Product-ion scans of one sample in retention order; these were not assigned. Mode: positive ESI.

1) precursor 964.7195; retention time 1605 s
115.0684:9 117.0907:22 118.0875:5 277.0891:5 290.2001:5 291.2246:6 292.2188:14 332.2294:7 399.4124:5 407.2859:7 465.3380:10 466.3444:7 524.3777:5 542.2983:9 548.4951:6 579.2624:7 591.4517:12 598.5099:19 599.5213:17 616.5306:23 617.5301:12 618.5534:7 698.5156:7 861.1929:5 936.2610:5 948.6955:20 949.6803:11 964.7104:100

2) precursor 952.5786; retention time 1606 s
105.0724:100 132.0868:20 133.0845:27 163.1579:20 277.2059:20 327.1666:19 329.2023:31 340.1914:20 355.2046:20 395.1552:26 445.2533:20 473.2802:23 477.2806:38 478.2756:41 492.2413:19 509.2171:22 591.4533:71 598.5225:55 599.5274:61 616.5191:40 617.5195:30 621.2208:24 638.5061:41 639.4928:50 723.3506:21 936.5444:29 937.6080:41 939.6077:39

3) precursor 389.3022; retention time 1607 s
95.0770:1 101.0555:1 103.0505:2 117.0487:1 121.0973:1 129.0555:1 149.0212:1 180.0858:1 284.1938:1 301.1438:1 309.1595:1 313.0948:1 320.1967:1 323.2212:1 328.2125:1 333.2205:1 335.2356:1 339.3741:1 347.3423:1 353.2933:1 362.3064:1 369.3761:1 371.2529:2 373.2623:1 383.0127:1 387.0610:1 387.1800:2 389.3015:100

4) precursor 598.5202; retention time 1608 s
100.0736:4 111.1069:4 112.0725:4 120.0401:5 121.0912:4 264.1227:4 309.2064:4 326.2642:4 327.1913:14 348.1161:4 352.2456:37 353.2551:22 367.2320:9 384.7310:5 385.2486:15 389.3171:5 415.2458:15 463.3343:5 466.3444:4 547.3404:4 565.4280:9 580.4370:4 582.4046:9 583.4507:4 584.4858:8 596.3832:11 596.5869:4 598.5167:100

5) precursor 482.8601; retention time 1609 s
95.0405:3 103.0639:3 117.0874:6 133.0848:4 145.1022:4 283.1765:57 284.1641:4 291.2244:4 297.0984:4 297.2104:4 314.2842:4 315.2931:4 316.1092:4 326.2502:3 337.1199:3 350.2669:4 354.0735:3 375.1222:3 401.3186:6 403.3138:5 427.4682:3 434.2726:3 449.1304:3 465.3766:100 466.3885:19 467.2403:4 480.2140:3 480.5056:3

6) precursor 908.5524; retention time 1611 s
89.0552:26 95.0772:26 97.0976:22 105.0647:100 106.0773:24 197.0884:23 277.1619:31 278.1182:26 295.1561:29 316.1197:20 329.1882:20 373.1940:34 376.1604:24 439.4200:25 478.2791:44 494.0317:25 514.2025:21 598.5350:21 600.5429:29 616.5609:47 617.4918:26 786.3249:30 882.6801:19 887.5076:20 890.9194:20 892.5033:44 893.5629:55 894.5391:37

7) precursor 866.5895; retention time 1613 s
89.0528:71 97.0955:100 109.0964:65 339.1863:22 343.2546:52 352.1571:34 390.2821:45 391.1772:32 392.2423:29 399.3922:28 435.2034:71 437.0201:34 437.3306:62 481.4523:35 486.3131:48 501.1342:40 523.2675:25 535.6763:60 565.4150:37 619.0701:62 651.1782:48 745.4057:57 749.5425:75 850.5809:86 851.5659:98 852.5876:48 854.3291:32 862.3788:25

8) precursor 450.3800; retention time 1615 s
104.0390:22 106.0701:29 107.0888:25 109.0987:16 120.0367:32 126.0823:16 145.1232:100 145.1926:25 285.1749:24 289.2355:25 299.0918:25 305.1146:26 307.1373:22 316.1887:19 323.2916:24 325.1966:24 343.3136:18 356.3286:25 364.0813:19 377.2809:23 381.3065:18 387.1630:16 397.3091:23 399.3752:18 415.3543:39 436.3521:23 448.2549:21 448.3755:24

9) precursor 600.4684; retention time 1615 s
117.0886:4 131.0663:3 133.0845:9 265.1634:4 301.2715:19 309.1972:3 327.2003:7 353.2136:11 398.2525:3 415.2536:27 416.2537:12 451.3583:5 539.4257:7 583.4426:96 584.4477:52 585.4463:9 587.4181:8 598.5195:22 600.4725:100

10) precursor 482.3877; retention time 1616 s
99.0765:3 103.0353:54 133.0876:8 161.1463:3 279.1365:6 283.1757:59 284.1758:10 297.1474:29 298.1577:8 301.2776:5 315.2896:5 363.3039:3 419.3264:5 421.3385:6 422.3627:9 444.2740:4 465.1002:3 465.3643:100 466.3696:38 467.3711:5 480.4982:3 482.3822:11

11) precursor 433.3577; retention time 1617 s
109.0608:14 110.0548:22 120.0408:20 123.1074:25 170.0715:20 270.1722:18 277.0786:12 280.0887:13 285.0977:17 291.3227:19 292.1834:19 292.3067:18 295.3111:13 299.1909:20 306.1649:27 312.3197:16 321.1921:13 325.1771:18 346.1707:15 360.2875:15 371.1373:17 396.3069:14 397.2866:13 399.2716:28 399.3812:20 414.3092:100 419.3466:40 431.1815:19

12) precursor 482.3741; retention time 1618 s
103.0391:100 104.0650:4 133.0854:13 147.0608:5 283.1729:54 297.1521:47 298.1624:4 301.2791:11 315.2823:4 316.2852:5 319.2771:5 331.3032:3 337.2470:3 338.2568:3 355.2696:10 363.3012:4 373.2682:6 407.3355:4 419.3450:6 420.3257:3 421.3461:4 446.4381:7 465.3597:78 466.3589:21 467.3478:5 480.5153:6 482.3787:8

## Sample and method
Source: Streptomyces
Acquired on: micrOTOF-Q II
Preparation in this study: Cultures in A1 liquid medium extracted with ethyl acetate; reverse phase C18 LC-MS on micrOTOF-Q II, electrospray positive mode.
Run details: medium: A1 liquid medium; material: bacterial culture extract; method: C18 reverse phase, ESI positive, micrOTOF-Q II; extract: ethyl acetate; insecticidal activity class: C; setting: deep sea
Data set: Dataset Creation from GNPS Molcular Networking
